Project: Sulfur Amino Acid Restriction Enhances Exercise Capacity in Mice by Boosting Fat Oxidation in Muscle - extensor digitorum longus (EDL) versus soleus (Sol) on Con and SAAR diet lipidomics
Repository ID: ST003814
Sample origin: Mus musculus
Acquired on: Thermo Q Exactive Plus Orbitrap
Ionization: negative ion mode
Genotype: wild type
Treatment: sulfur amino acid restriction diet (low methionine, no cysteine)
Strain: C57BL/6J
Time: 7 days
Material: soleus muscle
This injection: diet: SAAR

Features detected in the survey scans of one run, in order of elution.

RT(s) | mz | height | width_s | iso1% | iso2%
692 | 319.264 | 2.8e5 | 41 | 24 | -
692 | 333.280 | 1.9e5 | 49 | - | -
692 | 626.501 | 1.7e5 | 17 | - | -
694 | 931.594 | 2.1e5 | 10 | 76 | -
694 | 403.264 | 1.8e5 | 10 | - | -
694 | 296.260 | 1.5e5 | 8 | - | -
694 | 697.491 | 1.5e5 | 8 | - | -
695 | 369.301 | 1.1e6 | 13 | 23 | -
695 | 509.458 | 5.3e5 | 10 | 35 | -
695 | 343.264 | 2.2e5 | 18 | 27 | -
697 | 778.503 | 6.5e5 | 17 | 52 | -
697 | 383.353 | 1.8e5 | 24 | - | -
697 | 762.510 | 1.7e5 | 14 | 56 | -
697 | 425.307 | 1.6e5 | 8 | - | -
698 | 339.302 | 2.0e5 | 10 | - | -
698 | 471.333 | 1.9e5 | 11 | - | -
698 | 579.133 | 1.5e5 | 11 | - | -
699 | 623.526 | 4.2e5 | 20 | 45 | -
699 | 411.385 | 3.7e5 | 11 | 27 | -
699 | 406.278 | 1.7e5 | 10 | - | -
701 | 565.521 | 4.1e5 | 13 | 48 | -
701 | 745.503 | 2.5e5 | 14 | 43 | -
701 | 523.401 | 2.5e5 | 11 | 43 | -
701 | 628.517 | 1.8e5 | 13 | 31 | -
702 | 806.534 | 5.7e5 | 11 | 53 | 14
702 | 706.016 | 2.6e5 | 147 | - | -
704 | 734.311 | 7.0e5 | 10 | 33 | -
704 | 337.312 | 4.7e5 | 13 | 25 | -
704 | 595.531 | 4.1e5 | 10 | - | -
704 | 872.567 | 2.0e5 | 10 | 44 | -
704 | 357.280 | 1.8e5 | 18 | - | -
705 | 876.598 | 9.6e5 | 17 | 46 | -
705 | 708.013 | 2.8e5 | 64 | - | -
705 | 515.214 | 1.5e5 | 15 | - | -
706 | 860.591 | 7.0e5 | 46 | 38 | -
706 | 760.493 | 2.2e5 | 13 | 47 | -
708 | 780.516 | 1.6e5 | 30 | 40 | -
708 | 903.549 | 1.5e5 | 10 | 59 | -
711 | 915.548 | 9.1e5 | 11 | 57 | 18
711 | 896.566 | 6.8e5 | 13 | 55 | -
712 | 908.602 | 3.2e5 | 17 | 65 | -
712 | 474.286 | 2.9e5 | 11 | - | -
712 | 918.521 | 2.9e5 | 8 | 53 | 20
712 | 537.251 | 2.8e5 | 8 | 38 | -
712 | 385.156 | 2.1e5 | 7 | - | -
712 | 891.504 | 1.5e5 | 11 | 55 | 47
714 | 518.243 | 8.0e5 | 8 | 36 | 10
714 | 385.169 | 6.5e5 | 11 | 22 | 16
714 | 439.215 | 5.5e5 | 10 | - | -
714 | 911.503 | 3.6e5 | 7 | 75 | 41
714 | 454.937 | 2.6e5 | 8 | 38 | -
714 | 830.497 | 1.5e5 | 11 | - | -
714 | 372.328 | 1.5e5 | 10 | - | -
715 | 383.317 | 6.1e5 | 8 | - | -
715 | 781.565 | 2.8e5 | 7 | - | -
715 | 795.518 | 2.3e5 | 10 | - | -
716 | 463.379 | 5.0e5 | 10 | 26 | -
716 | 774.529 | 3.4e5 | 6 | - | -
716 | 469.101 | 2.0e5 | 7 | - | -
716 | 878.607 | 1.9e5 | 17 | - | -
718 | 513.343 | 7.4e5 | 10 | 33 | -
719 | 739.519 | 1.3e6 | 7 | 63 | 21
719 | 402.301 | 1.2e6 | 10 | 33 | -
719 | 734.310 | 6.5e5 | 11 | - | -
719 | 580.112 | 6.1e5 | 4 | - | -
719 | 582.110 | 4.7e5 | 4 | - | -
719 | 467.104 | 4.1e5 | 11 | - | -
719 | 523.473 | 3.8e5 | 15 | - | -
719 | 960.562 | 2.3e5 | 4 | - | -
720 | 493.462 | 1.4e6 | 11 | - | -
720 | 685.395 | 1.0e6 | 12 | - | -
720 | 694.398 | 6.9e5 | 12 | - | -
720 | 958.560 | 6.2e5 | 6 | - | -
720 | 741.664 | 4.8e5 | 19 | - | -
720 | 931.593 | 4.6e5 | 10 | - | -
720 | 463.146 | 4.2e5 | 12 | - | -
720 | 236.105 | 3.9e5 | 11 | - | -
720 | 813.538 | 2.9e5 | 12 | - | -
722 | 473.282 | 1.2e6 | 19 | - | -
722 | 692.401 | 9.7e5 | 11 | - | -
722 | 739.406 | 7.1e5 | 11 | 28 | -
722 | 595.530 | 6.6e5 | 15 | 35 | -
722 | 443.352 | 6.1e5 | 10 | - | -
722 | 719.487 | 4.1e5 | 8 | - | -
722 | 523.399 | 3.9e5 | 12 | - | -
722 | 967.881 | 3.5e5 | 10 | - | -
723 | 895.769 | 1.3e6 | 11 | - | -
723 | 828.517 | 1.3e6 | 8 | 80 | -
723 | 567.103 | 1.2e6 | 10 | - | -
723 | 282.810 | 1.1e6 | 11 | - | -
723 | 581.514 | 1.0e6 | 8 | - | -
723 | 881.517 | 7.4e5 | 7 | - | -
723 | 494.466 | 7.3e5 | 11 | - | -
723 | 857.518 | 7.2e5 | 11 | - | -
723 | 753.524 | 7.1e5 | 15 | - | -
723 | 423.384 | 4.0e5 | 21 | - | -
723 | 659.453 | 3.9e5 | 12 | - | -
723 | 833.518 | 3.8e5 | 21 | - | -
723 | 269.212 | 3.4e5 | 114 | - | -
723 | 605.551 | 3.1e5 | 10 | - | -
723 | 666.454 | 2.5e5 | 10 | - | -
723 | 564.508 | 2.4e5 | 15 | - | -
725 | 279.163 | 1.2e6 | 8 | - | -
725 | 287.994 | 1.1e6 | 74 | - | -
725 | 458.145 | 1.0e6 | 11 | - | -
725 | 389.269 | 9.3e5 | 7 | - | -
725 | 977.772 | 8.3e5 | 7 | 48 | -
725 | 250.054 | 8.1e5 | 7 | - | -
725 | 460.145 | 7.4e5 | 12 | - | -
725 | 457.143 | 6.3e5 | 11 | - | -
725 | 613.539 | 4.3e5 | 8 | - | -
725 | 284.027 | 3.7e5 | 11 | - | -
725 | 457.228 | 3.6e5 | 8 | - | -
725 | 653.536 | 3.3e5 | 6 | - | -
726 | 512.244 | 1.3e6 | 11 | - | -
726 | 220.147 | 1.3e6 | 8 | - | -
726 | 409.369 | 9.5e5 | 10 | - | -
726 | 353.200 | 8.8e5 | 8 | - | -
726 | 459.143 | 8.5e5 | 14 | - | -
726 | 567.960 | 7.9e5 | 8 | - | -
726 | 341.109 | 7.8e5 | 12 | - | -
726 | 321.210 | 6.5e5 | 12 | - | -
726 | 395.244 | 6.3e5 | 17 | - | -
726 | 223.886 | 6.3e5 | 15 | - | -
726 | 747.650 | 5.7e5 | 7 | - | -
726 | 621.546 | 5.6e5 | 12 | - | -
726 | 457.368 | 5.6e5 | 11 | - | -
726 | 609.546 | 4.9e5 | 4 | - | -
726 | 381.242 | 4.7e5 | 15 | - | -
726 | 397.369 | 4.0e5 | 17 | - | -
726 | 686.399 | 3.9e5 | 15 | - | -
726 | 723.614 | 1.9e5 | 14 | - | -
727 | 468.186 | 1.4e6 | 14 | - | -
727 | 844.514 | 1.2e6 | 6 | 40 | -
727 | 477.431 | 1.0e6 | 8 | 33 | -
727 | 442.111 | 1.0e6 | 10 | - | -
727 | 717.297 | 8.6e5 | 7 | - | -
727 | 565.520 | 7.8e5 | 12 | 34 | -
727 | 379.252 | 7.8e5 | 15 | - | -
727 | 470.182 | 7.4e5 | 14 | - | -
727 | 896.774 | 7.3e5 | 14 | 30 | -
727 | 579.535 | 6.6e5 | 8 | - | -
727 | 455.145 | 6.3e5 | 12 | - | -
727 | 563.504 | 5.4e5 | 14 | - | -
727 | 397.227 | 4.1e5 | 14 | - | -
727 | 605.492 | 4.1e5 | 12 | - | -
727 | 504.117 | 3.8e5 | 14 | - | -
727 | 679.588 | 2.4e5 | 6 | - | -
729 | 509.494 | 6.2e5 | 8 | - | -
729 | 221.852 | 5.0e5 | 15 | - | -
729 | 505.463 | 4.8e5 | 24 | - | -
729 | 468.150 | 3.5e5 | 12 | - | -
729 | 997.763 | 3.1e5 | 6 | - | -
729 | 470.147 | 3.0e5 | 12 | - | -
729 | 566.244 | 2.6e5 | 6 | - | -
729 | 474.286 | 2.5e5 | 7 | - | -
729 | 359.296 | 2.2e5 | 28 | - | -
729 | 455.353 | 1.7e5 | 7 | - | -
730 | 219.855 | 6.8e5 | 6 | - | -
730 | 488.150 | 6.0e5 | 7 | - | -
730 | 490.147 | 4.0e5 | 6 | - | -
730 | 534.301 | 2.4e5 | 6 | - | -
730 | 904.532 | 2.2e5 | 7 | - | -
732 | 273.135 | 1.3e6 | 10 | - | -
732 | 671.586 | 1.2e6 | 8 | 39 | 41
732 | 655.421 | 6.6e5 | 17 | 35 | -
732 | 739.585 | 6.4e5 | 6 | - | -
732 | 919.881 | 4.2e5 | 6 | 80 | -
732 | 341.223 | 3.6e5 | 8 | - | -
732 | 323.295 | 3.0e5 | 6 | - | -
732 | 381.229 | 3.0e5 | 8 | - | -
732 | 530.376 | 2.7e5 | 7 | - | -
732 | 560.447 | 2.4e5 | 7 | 57 | -
732 | 509.348 | 2.1e5 | 7 | - | -
732 | 653.362 | 2.1e5 | 6 | - | -
732 | 645.413 | 1.9e5 | 10 | - | -
732 | 506.113 | 1.8e5 | 7 | - | -
733 | 698.606 | 1.1e6 | 8 | 48 | 20
733 | 451.343 | 8.5e5 | 10 | 24 | -
733 | 958.559 | 4.7e5 | 7 | - | -
733 | 615.442 | 3.8e5 | 10 | 58 | -
733 | 806.497 | 3.6e5 | 11 | 45 | -
733 | 582.416 | 3.4e5 | 7 | 48 | -
733 | 733.550 | 3.3e5 | 6 | - | -
733 | 621.372 | 2.5e5 | 8 | - | -
733 | 557.397 | 2.4e5 | 10 | - | -
733 | 530.143 | 2.3e5 | 4 | - | -
733 | 688.269 | 2.1e5 | 7 | - | -
733 | 575.504 | 2.0e5 | 7 | - | -
733 | 213.150 | 2.0e5 | 97 | - | -
733 | 463.345 | 1.8e5 | 7 | - | -
733 | 737.284 | 1.8e5 | 10 | - | -
733 | 846.565 | 1.5e5 | 6 | - | -
734 | 494.400 | 1.3e6 | 8 | 43 | 5
734 | 883.534 | 1.2e6 | 7 | 48 | 16
734 | 283.118 | 8.4e5 | 4 | - | -
734 | 734.310 | 7.1e5 | 11 | 34 | -
734 | 924.596 | 6.9e5 | 8 | 68 | -
734 | 816.519 | 5.8e5 | 8 | - | -
734 | 859.534 | 5.3e5 | 11 | - | -
